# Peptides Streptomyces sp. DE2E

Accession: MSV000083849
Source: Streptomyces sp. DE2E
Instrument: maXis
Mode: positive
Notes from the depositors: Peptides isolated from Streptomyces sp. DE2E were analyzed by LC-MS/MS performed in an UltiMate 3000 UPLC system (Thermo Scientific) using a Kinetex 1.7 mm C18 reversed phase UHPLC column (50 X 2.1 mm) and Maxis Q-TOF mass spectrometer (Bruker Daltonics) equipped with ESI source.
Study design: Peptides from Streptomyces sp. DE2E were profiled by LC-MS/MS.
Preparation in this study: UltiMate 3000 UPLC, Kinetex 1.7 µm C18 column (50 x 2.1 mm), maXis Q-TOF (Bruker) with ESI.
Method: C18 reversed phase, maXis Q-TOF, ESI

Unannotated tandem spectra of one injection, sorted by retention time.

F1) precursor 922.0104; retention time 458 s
132.9723 0.02
169.1333 0.02
175.0336 0.02
177.0365 0.02
258.1394 0.02
261.0880 0.02
275.1298 0.02
280.1011 0.02
282.1071 0.02
314.0970 0.02
426.7528 0.02
427.7336 0.02
432.0544 0.02
468.7133 0.02
565.8060 0.02
577.3531 0.02
687.3201 0.02
789.9215 0.02
789.9957 0.05
813.8051 0.02
833.2915 0.02
922.0041 1.00

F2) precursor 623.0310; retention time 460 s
125.9930 0.07
269.9316 0.09
274.9369 0.07
289.9398 0.12
290.9348 0.08
291.9386 0.08
331.9530 0.20
351.9578 0.14
373.9691 0.07
393.9687 0.25
413.9721 0.15
415.9738 0.16
455.9904 0.20
457.9843 0.11
475.9937 0.25
477.9897 0.46
478.9901 0.08
540.0067 1.00
541.0135 0.10
558.0135 0.33
559.0268 0.08
623.0309 0.82

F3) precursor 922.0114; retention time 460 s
189.0343 0.02
197.1302 0.02
203.0766 0.02
208.9010 0.02
219.1308 0.02
224.8753 0.02
235.1328 0.02
274.1035 0.03
284.2692 0.02
288.0119 0.02
291.1127 0.02
303.0495 0.02
352.8944 0.02
360.7678 0.02
362.7621 0.02
404.8966 0.03
565.7698 0.02
565.9553 0.03
582.6525 0.02
782.4252 0.02
789.9932 0.04
922.0087 1.00

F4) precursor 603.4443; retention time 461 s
173.0790 0.06
184.8913 0.09
191.0777 0.06
214.1249 0.05
226.9830 0.08
232.9839 0.06
234.1929 0.06
244.8458 0.05
256.8288 0.05
286.8323 0.05
297.1726 0.05
300.8062 0.05
343.1331 0.05
387.1974 0.05
389.2486 0.06
505.2980 0.06
506.3619 0.05
563.3789 0.05
603.4470 1.00

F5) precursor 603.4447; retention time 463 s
175.1426 0.06
184.8981 0.08
193.0793 0.07
217.0690 0.09
244.8513 0.05
247.9710 0.06
256.8235 0.05
278.1443 0.08
293.1742 0.08
332.9624 0.06
346.7862 0.05
366.8464 0.08
369.1543 0.06
373.1917 0.06
378.9932 0.06
431.2639 0.06
441.2802 0.05
603.4446 1.00

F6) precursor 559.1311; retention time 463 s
163.0018 0.04
172.0008 0.04
184.8941 0.03
184.9852 0.03
208.9747 0.03
224.0623 0.08
225.0337 0.06
227.0517 0.06
228.0227 0.04
228.0542 0.04
248.0074 0.03
256.8157 0.03
266.9957 0.04
286.0118 0.06
287.0035 0.06
288.0154 0.03
299.0669 0.07
300.0480 0.04
301.0556 0.10
356.0594 0.06
357.0243 0.03
559.1335 1.00

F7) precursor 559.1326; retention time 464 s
97.0659 0.08
103.0559 0.07
135.0799 0.07
164.9277 0.08
184.8912 0.24
225.0549 0.09
226.0406 0.09
227.0402 0.14
228.0561 0.10
229.0375 0.07
239.1084 0.07
249.1572 0.07
267.9982 0.10
277.1847 0.08
282.2712 0.08
287.0035 0.12
302.0298 0.07
302.0701 0.12
305.0136 0.08
311.0791 0.07
462.0963 0.08
559.1268 1.00

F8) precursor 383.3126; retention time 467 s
97.0973 0.42
111.1154 0.42
123.0471 0.68
128.1448 0.54
135.1155 0.67
156.1339 0.42
163.1360 1.00
177.1608 0.57
184.1618 0.55
195.1687 0.97
225.0755 0.50
253.1279 0.42
290.0552 0.42
343.0254 0.42

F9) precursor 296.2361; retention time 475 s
114.1324 0.02
118.0757 0.02
120.0781 0.09
134.0674 0.02
134.0968 0.30
135.0993 0.04
136.0561 0.02
148.1110 0.25
149.1126 0.06
162.1302 0.03
190.1566 0.07
197.1156 0.02
210.0538 0.02
210.1273 0.36
211.0976 0.02
211.1343 0.14
212.1426 0.03
224.1429 0.11
225.1521 0.09
226.1595 0.03
239.1817 0.02
296.2347 1.00

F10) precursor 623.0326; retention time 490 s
269.9423 0.07
287.9466 0.07
289.9378 0.11
290.9284 0.12
291.9402 0.06
292.9287 0.05
331.9512 0.16
351.9611 0.09
373.9708 0.05
393.9679 0.21
413.9749 0.17
415.9769 0.15
455.9833 0.29
457.9850 0.07
475.9925 0.20
477.9902 0.45
478.9755 0.08
540.0045 1.00
540.9945 0.07
557.9483 0.05
558.0146 0.30
623.0337 0.78

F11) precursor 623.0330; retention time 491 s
274.9203 0.06
287.9440 0.07
289.9445 0.09
290.9251 0.07
291.9392 0.08
329.9619 0.07
331.9527 0.17
351.9612 0.09
353.9567 0.06
393.9740 0.32
411.9741 0.07
413.9800 0.22
415.9660 0.17
455.9843 0.27
457.9848 0.10
475.9935 0.27
477.9880 0.43
478.9849 0.06
540.0070 1.00
541.0103 0.15
558.0165 0.30
623.0330 0.68

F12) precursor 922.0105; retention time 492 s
121.1014 0.03
166.0311 0.03
177.0438 0.02
178.0708 0.03
201.1652 0.03
336.8580 0.03
343.7597 0.03
344.7564 0.02
362.7975 0.04
363.3029 0.03
377.1093 0.02
400.6511 0.02
512.6877 0.02
517.6317 0.03
564.7154 0.02
585.0951 0.02
604.7897 0.03
639.0587 0.02
677.9453 0.03
789.9833 0.06
791.0065 0.03
922.0087 1.00

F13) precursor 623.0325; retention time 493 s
125.9890 0.06
204.9735 0.07
245.9349 0.07
289.9438 0.12
291.9440 0.07
331.9574 0.16
351.9623 0.14
353.9602 0.09
393.9708 0.32
395.9647 0.08
413.9772 0.18
415.9706 0.19
455.9800 0.23
457.9863 0.07
475.9928 0.22
477.9870 0.33
478.9824 0.06
539.9418 0.09
540.0095 1.00
541.0138 0.12
558.0145 0.27
623.0330 0.81

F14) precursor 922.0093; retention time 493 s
125.0235 0.03
198.8745 0.04
284.8197 0.02
295.0850 0.02
298.0872 0.03
310.3042 0.02
341.7698 0.02
353.8613 0.02
423.2523 0.02
445.6851 0.02
471.2153 0.02
496.9740 0.02
546.6039 0.02
558.6969 0.02
564.5687 0.02
599.0123 0.03
639.1733 0.03
678.9633 0.03
789.9770 0.02
790.0202 0.02
790.9891 0.03
922.0120 1.00

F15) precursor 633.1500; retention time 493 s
167.0568 0.05
184.8855 0.07
223.0611 0.12
224.0721 0.09
225.0599 0.15
226.0432 0.08
285.0102 0.08
287.0085 0.12
297.1337 0.05
299.0618 0.06
301.0570 0.15
302.0677 0.06
309.2577 0.05
339.0529 0.06
355.0694 0.17
356.0723 0.10
357.0674 0.10
358.0694 0.11
359.0272 0.07
373.0949 0.05
375.0873 0.06
633.1520 1.00

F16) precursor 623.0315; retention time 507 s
223.0546 0.11
247.9315 0.09
279.1119 0.07
289.9363 0.08
290.0051 0.06
331.9496 0.14
351.9553 0.15
371.9794 0.06
393.9675 0.23
395.9810 0.07
413.9744 0.20
415.9731 0.17
453.1239 0.07
455.9908 0.28
457.9865 0.08
475.9973 0.32
477.9903 0.43
478.9779 0.06
540.0020 1.00
541.0119 0.13
558.0169 0.41
623.0336 0.93

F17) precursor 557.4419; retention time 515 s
145.8984 0.03
162.9163 0.05
190.8817 0.05
196.8690 0.05
197.1533 0.04
198.8464 0.04
204.0491 0.04
222.9775 0.04
224.1407 0.08
235.1410 0.05
246.0565 0.04
262.8336 0.04
274.0807 0.05
282.2700 0.05
305.0247 0.04
306.8940 0.04
313.1522 0.04
313.9363 0.04
328.8169 0.04
397.1038 0.04
417.3595 0.05
557.4360 1.00

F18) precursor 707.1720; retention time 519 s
167.0575 0.05
168.0575 0.06
223.0640 0.09
225.0393 0.09
227.0396 0.07
287.0155 0.05
299.0565 0.10
300.0552 0.08
301.0291 0.04
301.0569 0.08
355.0686 0.10
356.0577 0.06
357.0623 0.08
358.0681 0.09
359.0198 0.10
360.9667 0.04
361.0244 0.08
372.0965 0.05
373.0872 0.05
375.0782 0.05
495.2722 0.04
707.1671 1.00

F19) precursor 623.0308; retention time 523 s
125.9897 0.07
311.9440 0.07
329.9579 0.07
331.9574 0.15
333.9474 0.07
351.9501 0.12
353.9520 0.07
391.9728 0.08
393.9713 0.26
395.9620 0.09
413.9762 0.18
415.9729 0.24
455.9876 0.30
475.8979 0.07
475.9986 0.31
477.9901 0.62
478.9860 0.14
540.0051 1.00
540.9945 0.12
541.0139 0.15
558.0168 0.46
623.0303 0.93

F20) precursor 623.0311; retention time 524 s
269.9355 0.06
287.9494 0.06
289.9427 0.10
290.9217 0.06
329.9586 0.08
331.9535 0.18
351.9606 0.06
352.9364 0.05
373.9601 0.06
393.9636 0.28
395.9583 0.07
413.9710 0.18
415.9740 0.12
455.9875 0.26
457.9803 0.09
475.9933 0.28
477.9868 0.45
478.9860 0.07
540.0031 1.00
541.0082 0.08
558.0182 0.34
623.0328 0.76

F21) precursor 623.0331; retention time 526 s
247.9320 0.07
287.9482 0.07
289.9389 0.09
291.9472 0.07
331.9554 0.14
333.9475 0.08
351.9613 0.17
393.9719 0.30
413.9746 0.22
415.9764 0.16
416.9628 0.07
455.9852 0.26
457.9850 0.10
475.9962 0.38
477.9269 0.09
477.9873 0.42
478.9792 0.07
540.0055 1.00
541.0096 0.10
558.0172 0.36
559.0141 0.07
623.0335 0.67

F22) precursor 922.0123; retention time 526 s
146.8949 0.03
175.1331 0.03
178.9026 0.03
184.9791 0.03
190.8965 0.05
215.0717 0.03
250.8604 0.03
272.9730 0.03
284.8258 0.04
319.9379 0.03
346.9992 0.03
355.0707 0.03
360.8344 0.03
363.7704 0.04
412.7485 0.04
412.8514 0.03
456.8408 0.03
534.3913 0.03
571.4301 0.03
677.9835 0.04
903.0657 0.03
922.0145 1.00

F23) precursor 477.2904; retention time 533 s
105.0729 0.04
138.9017 0.05
148.1142 0.05
153.0743 0.04
177.0144 0.05
184.8934 0.04
251.0425 0.07
253.0400 1.00
254.0468 0.17
255.0534 0.08
307.0954 0.04
309.0587 0.06
309.1012 0.53
310.1071 0.14
327.1193 0.09
350.1553 0.05
365.1678 0.38
366.1696 0.06

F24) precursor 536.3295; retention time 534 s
147.1214 0.07
222.9602 0.07
251.0401 0.10
253.0446 1.00
254.0465 0.15
281.2840 0.07
282.2260 0.09
282.2732 0.75
299.2849 0.08
299.3052 0.09
309.0210 0.08
309.0520 0.06
309.1034 0.53
310.1032 0.14
310.2646 0.07
327.1006 0.15
328.0793 0.08
365.1154 0.15
365.1644 0.35
366.1778 0.16
381.8065 0.14
421.2198 0.16

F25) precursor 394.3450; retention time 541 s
109.0645 0.03
109.1075 0.03
123.0747 0.02
134.0941 0.23
153.0407 0.02
195.0939 0.02
231.1260 0.02
251.1637 0.08
259.1713 0.02
282.2340 0.02
283.1180 0.02
322.1699 0.02
322.2510 0.27
323.1682 0.03
323.2495 0.11
324.2615 0.03
335.1610 0.03
394.3457 1.00

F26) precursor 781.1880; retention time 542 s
167.0498 0.06
223.0649 0.19
224.0664 0.08
225.0428 0.22
226.0413 0.10
285.0131 0.15
287.0005 0.08
299.0583 0.19
300.0571 0.11
301.0581 0.16
355.0631 0.21
356.0668 0.16
357.0607 0.23
358.0621 0.07
359.0276 0.21
360.0292 0.10
361.0206 0.18
362.0292 0.06
373.0941 0.15
374.0736 0.08
430.0848 0.07
781.1862 1.00

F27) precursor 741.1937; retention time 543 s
167.0534 0.52
168.0516 0.15
190.9059 0.09
208.8784 0.07
223.0539 0.07
225.0421 0.27
239.0944 0.24
240.0960 0.16
281.0274 0.08
281.0572 0.07
295.1133 0.09
299.0581 1.00
300.0647 0.14
301.0510 0.09
344.9735 0.23
346.9654 0.08
355.0750 0.21
359.0038 0.39
359.0344 0.40
360.0328 0.18
415.0356 0.17
416.0349 0.09

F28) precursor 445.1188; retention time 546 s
109.1047 0.09
149.0265 0.19
149.0506 0.17
167.0566 0.89
168.0584 0.15
169.0400 0.10
207.0245 0.13
223.0697 0.08
225.0432 1.00
226.0425 0.19
227.0401 0.15
285.0054 0.15
341.0260 0.12
342.0174 0.15
342.9941 0.33
344.0056 0.14
344.9956 0.09
357.0326 0.10
358.9786 0.23
359.0294 0.63
360.0335 0.36
361.0192 0.14

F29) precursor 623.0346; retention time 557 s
204.9710 0.08
289.9423 0.15
290.9202 0.08
309.9499 0.09
329.9588 0.08
331.9553 0.23
351.9562 0.18
371.9604 0.08
393.9706 0.36
413.9804 0.15
415.9713 0.14
455.9844 0.34
457.9904 0.12
475.9865 0.25
476.9855 0.07
477.9883 0.43
478.9966 0.11
540.0054 1.00
540.9647 0.09
541.0090 0.12
558.0158 0.38
623.0333 0.96

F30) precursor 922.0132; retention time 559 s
178.0044 0.06
195.0675 0.09
203.0626 0.06
213.9643 0.07
215.0647 0.06
217.1628 0.07
235.9647 0.07
239.0972 0.06
262.0761 0.06
297.1371 0.07
319.2203 0.07
343.1353 0.07
355.0702 0.15
368.1092 0.06
371.1724 0.09
384.7354 0.06
402.8858 0.09
425.1131 0.06
453.1881 0.06
512.4635 0.07
575.2698 0.10
922.0149 1.00

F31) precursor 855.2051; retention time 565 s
223.0665 0.34
225.0436 0.26
226.0522 0.15
285.0098 0.16
286.0162 0.11
299.0647 0.45
300.0541 0.13
301.0588 0.22
355.0700 0.83
356.0691 0.43
357.0711 0.53
358.0630 0.15
359.0276 0.41
360.0260 0.21
361.0317 0.11
371.0970 0.11
372.1047 0.17
373.0873 0.28
429.0895 0.17
430.0835 0.13
431.0879 0.12
855.1982 1.00

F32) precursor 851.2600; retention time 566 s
167.0540 0.28
223.0650 0.33
224.0646 0.12
285.0069 0.14
297.0538 0.09
297.0749 0.10
299.0450 0.37
299.0634 0.48
300.0648 0.20
301.0693 0.16
303.0189 0.13
355.0699 1.00
356.0572 0.29
357.0684 0.25
359.0212 0.35
360.0237 0.22
371.1021 0.15
373.0919 0.18
374.0886 0.09
429.0952 0.24
430.0880 0.15
445.1301 0.12

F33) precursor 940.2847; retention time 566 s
167.0550 0.13
223.0634 0.15
225.0397 0.13
237.0796 1.00
238.0814 0.14
239.0916 0.13
285.0118 0.21
299.0626 0.53
300.0598 0.13
301.0513 0.13
355.0707 0.96
356.0691 0.36
357.0746 0.25
359.0334 0.56
360.0261 0.18
361.0240 0.11
371.0992 0.31
372.0912 0.12
373.0777 0.12
429.0903 0.20
430.0682 0.12
431.0854 0.14

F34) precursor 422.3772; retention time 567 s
106.0586 0.02
120.0859 0.02
134.0956 0.08
148.1099 0.03
157.0127 0.04
167.9965 0.03
169.0911 0.03
173.0098 0.03
176.1025 0.02
203.0165 0.02
211.0841 0.03
236.1508 0.03
245.9878 0.03
251.0336 0.03
251.1637 0.03
256.8920 0.03
321.1194 0.02
336.2567 0.17
337.2701 0.06
365.3066 0.03
392.3344 0.02
422.3740 1.00

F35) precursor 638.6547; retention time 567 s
309.3241 0.21
310.2371 0.05
310.3091 1.00
311.3109 0.17
327.3310 0.25
328.3336 0.11
593.6053 0.05

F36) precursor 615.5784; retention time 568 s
97.0640 0.02
151.1310 0.02
161.0990 0.02
187.0172 0.02
189.0910 0.02
218.1251 0.03
223.0434 0.02
239.1006 0.02
253.0785 0.02
272.0225 0.02
279.1407 0.02
281.0611 0.02
286.7921 0.02
311.3143 0.02
315.2581 0.02
330.2178 0.02
421.2031 0.02
553.0062 0.02
555.4623 0.03
559.4807 0.02
613.3616 0.04
615.5734 1.00

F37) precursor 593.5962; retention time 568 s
309.3274 0.14
310.3087 1.00
311.3109 0.24
327.3358 0.25
328.3386 0.07

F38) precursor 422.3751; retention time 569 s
134.0939 0.12
135.1037 0.03
148.1130 0.05
162.1281 0.03
170.1057 0.02
190.1605 0.02
196.1067 0.02
203.1779 0.02
223.8834 0.02
237.0602 0.02
245.0581 0.02
251.1736 0.05
283.1071 0.02
322.2227 0.02
336.2639 0.14
337.2670 0.09
338.2832 0.02
350.2420 0.02
350.2851 0.05
351.2787 0.02
355.1479 0.02
422.3741 1.00

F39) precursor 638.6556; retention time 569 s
309.3274 0.21
310.3091 1.00
311.3161 0.22
327.3365 0.41
328.3427 0.11
593.5935 0.09
594.5941 0.07

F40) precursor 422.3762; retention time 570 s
132.9689 0.01
134.0962 0.20
140.0752 0.01
148.0802 0.03
148.1120 0.10
149.1155 0.02
175.1329 0.01
190.1179 0.01
193.0486 0.01
195.0495 0.01
245.1888 0.01
264.1845 0.03
283.1326 0.02
322.2106 0.02
322.2534 0.03
325.7202 0.01
336.2685 0.11
337.2794 0.07
348.3210 0.01
350.2836 0.04
365.3027 0.01
422.3769 1.00

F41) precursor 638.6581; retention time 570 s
309.3260 0.37
310.3077 1.00
311.3109 0.18
327.3358 0.41
328.3393 0.17
593.5614 0.05
593.6024 0.08
594.6047 0.05

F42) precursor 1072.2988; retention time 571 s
149.0439 0.12
167.0536 0.42
223.0665 0.19
225.0414 0.25
227.0135 0.11
239.0977 0.15
266.9982 0.16
283.0290 0.14
285.0101 0.28
286.0101 0.28
297.0807 0.13
299.0648 1.00
300.0598 0.25
301.0584 0.15
343.0108 0.10
355.0147 0.17
355.0641 0.88
356.0741 0.30
357.0612 0.17
359.0306 0.90
360.0312 0.25
361.0227 0.15

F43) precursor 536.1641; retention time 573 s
149.0434 0.09
167.0551 0.38
168.0512 0.06
169.0517 0.04
223.0608 0.07
225.0439 0.13
239.0927 0.13
281.0513 0.12
282.2769 0.04
283.0334 0.06
299.0593 1.00
300.0607 0.18
301.0588 0.13
344.9759 0.22
345.9712 0.06
346.9817 0.05
359.0265 0.11
415.0376 0.11
416.0400 0.06

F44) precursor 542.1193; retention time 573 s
139.1109 0.08
151.0352 0.08
167.0527 0.21
168.0553 0.13
180.8762 0.08
197.9368 0.08
207.0526 0.08
209.0790 0.08
224.0542 0.11
283.0456 0.08
285.0371 0.11
286.0068 0.15
295.0677 0.09
299.0451 0.09
300.0603 0.22
301.0715 0.22
302.0522 0.09
303.0547 0.07
343.2338 0.09
346.9739 0.12
348.9760 0.10
542.1168 1.00

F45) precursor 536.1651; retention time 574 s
149.0430 0.18
167.0555 0.69
168.0535 0.05
169.0537 0.08
223.0304 0.05
223.0708 0.05
225.0478 0.08
239.0944 0.10
240.0844 0.07
281.0515 0.07
282.2764 0.16
298.9938 0.05
299.0629 1.00
300.0648 0.17
300.3063 0.05
301.0605 0.15
344.9784 0.19
345.9719 0.07
359.0338 0.06
415.0198 0.08
415.0457 0.09
417.0216 0.08

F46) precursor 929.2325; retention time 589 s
223.0637 0.13
225.0427 0.15
299.0548 0.18
300.0611 0.18
301.0497 0.15
301.0708 0.13
355.0097 0.12
355.0664 0.55
356.0405 0.17
356.0738 0.40
357.0709 0.20
358.0674 0.19
359.0196 0.25
360.0178 0.16
361.0273 0.17
361.9949 0.11
371.0994 0.17
373.0976 0.23
431.0828 0.14
445.1183 0.18
446.1109 0.12
929.2346 1.00

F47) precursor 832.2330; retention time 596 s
167.0290 0.12
167.0574 0.20
221.0838 0.11
225.0412 0.27
239.0983 0.76
240.0957 0.19
241.0993 0.11
285.0027 0.12
299.0547 0.53
300.0508 0.17
344.9796 0.11
355.0682 1.00
356.0681 0.33
357.0563 0.19
358.0764 0.10
359.0226 0.15
360.0174 0.13
360.0362 0.15
373.0831 0.14
415.0338 0.26
416.0350 0.21
419.0094 0.17

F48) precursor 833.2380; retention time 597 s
167.0546 0.19
168.0560 0.17
225.0460 0.24
239.0941 1.00
240.1075 0.13
241.0912 0.17
281.0531 0.12
282.0554 0.12
285.0097 0.23
299.0613 1.00
300.0576 0.55
301.0602 0.19
344.9625 0.18
345.9907 0.15
355.0646 0.89
356.0676 0.69
357.0674 0.45
359.0221 0.39
360.0318 0.16
373.0707 0.21
415.0410 0.24
416.0442 0.27

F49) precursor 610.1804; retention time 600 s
167.0553 0.40
221.0831 0.14
225.0395 0.08
239.0957 0.96
240.0924 0.21
241.0937 0.08
281.0475 0.11
285.0083 0.65
286.0088 0.17
287.0047 0.08
299.0579 0.71
300.0603 0.23
301.0544 0.14
303.0163 0.20
344.9744 0.15
355.0671 1.00
356.0678 0.38
357.0619 0.20
373.0819 0.18
415.0279 0.09
418.9994 0.23
419.9953 0.11

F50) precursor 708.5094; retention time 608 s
123.0371 0.06
126.0502 0.05
218.9193 0.05
366.9755 0.05
383.1419 0.04
439.2075 0.33
440.1791 0.05
495.2142 0.34
495.2671 0.95
496.1852 0.06
496.2689 0.32
551.3307 1.00
552.2654 0.08
552.3192 0.41
553.3226 0.06
607.3886 0.61
608.3069 0.07
608.3870 0.19
609.3842 0.05
663.3400 0.05
663.4409 0.44
664.4437 0.19

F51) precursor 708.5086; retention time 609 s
383.1382 0.04
439.2010 0.23
440.2053 0.06
495.2641 1.00
496.2671 0.32
497.2709 0.06
551.3271 0.95
552.3290 0.34
553.3317 0.07
607.3862 0.66
608.3903 0.27
609.3902 0.07
663.4506 0.39
664.4564 0.17

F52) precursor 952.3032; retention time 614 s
123.0251 0.06
181.0794 0.07
184.0605 0.07
184.8720 0.08
200.1167 0.12
216.8874 0.07
223.0833 0.07
235.0936 0.06
237.0228 0.08
237.0765 1.00
238.0724 0.20
239.0770 0.09
251.1918 0.10
293.1667 0.07
337.0938 0.07
373.1923 0.06
418.1807 0.07
426.9072 0.06
503.0120 0.07
625.0831 0.06
739.2204 0.07
754.7830 0.06

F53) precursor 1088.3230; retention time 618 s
167.0575 0.14
223.0600 0.15
225.0322 0.36
227.0270 0.17
237.0793 1.00
238.0768 0.29
239.0870 0.15
285.0116 0.58
286.0098 0.22
287.0117 0.24
299.0587 0.59
300.0664 0.25
301.0531 0.14
303.0275 0.17
340.9983 0.15
355.0723 0.77
356.0665 0.30
357.0729 0.32
359.0197 0.29
360.0339 0.14
371.0786 0.14
429.0861 0.20

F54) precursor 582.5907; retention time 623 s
281.2927 0.25
282.2767 1.00
283.2764 0.22
299.3022 0.37
300.3070 0.05

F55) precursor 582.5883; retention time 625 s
281.2927 0.17
282.2775 1.00
283.2799 0.16
299.3039 0.31
300.3081 0.09

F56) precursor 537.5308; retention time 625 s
281.2922 0.12
282.2771 1.00
283.2803 0.14
299.3009 0.11

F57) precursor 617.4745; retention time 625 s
141.0944 0.06
176.0690 0.06
177.0474 0.07
183.9453 0.06
184.8864 0.11
205.1228 0.05
226.0007 0.09
233.0984 0.06
237.1400 0.06
287.9388 0.06
319.1757 0.06
387.0961 0.06
415.2022 0.05
459.3522 0.10
462.3407 0.05
466.1236 0.06
559.4156 0.08
559.5161 1.00
560.5165 0.43
561.5050 0.09
615.5453 0.16
615.5832 0.18

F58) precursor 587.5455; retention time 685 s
132.9855 0.02
137.0535 0.02
140.0215 0.02
156.9938 0.02
176.0152 0.02
176.0705 0.02
177.0191 0.03
191.0667 0.02
219.0030 0.02
225.0964 0.02
250.0641 0.02
251.1386 0.02
251.1789 0.02
287.0370 0.02
313.0121 0.02
417.1259 0.03
451.2285 0.03
452.1308 0.02
500.3067 0.02
513.0743 0.02
544.9708 0.02
587.5448 1.00

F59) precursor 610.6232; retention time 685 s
165.1284 0.09
187.0322 0.08
195.1046 0.08
196.0368 0.07
203.0728 0.09
231.0124 0.08
237.1141 0.09
281.2740 0.12
281.2949 0.25
282.2296 0.07
282.2794 1.00
283.2358 0.09
283.2653 0.07
299.3008 0.47
300.2980 0.08
309.3338 0.26
310.3067 0.70
311.3091 0.22
327.3274 0.22
327.3609 0.08
328.3375 0.09
565.5592 0.09

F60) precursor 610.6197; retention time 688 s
281.2953 0.20
282.2791 1.00
283.2812 0.15
299.3080 0.36
300.3012 0.09
309.3235 0.16
310.2430 0.09
310.3066 0.97
311.3158 0.24
327.3368 0.32
328.3429 0.07
565.5381 0.05
565.5687 0.06
566.5750 0.05
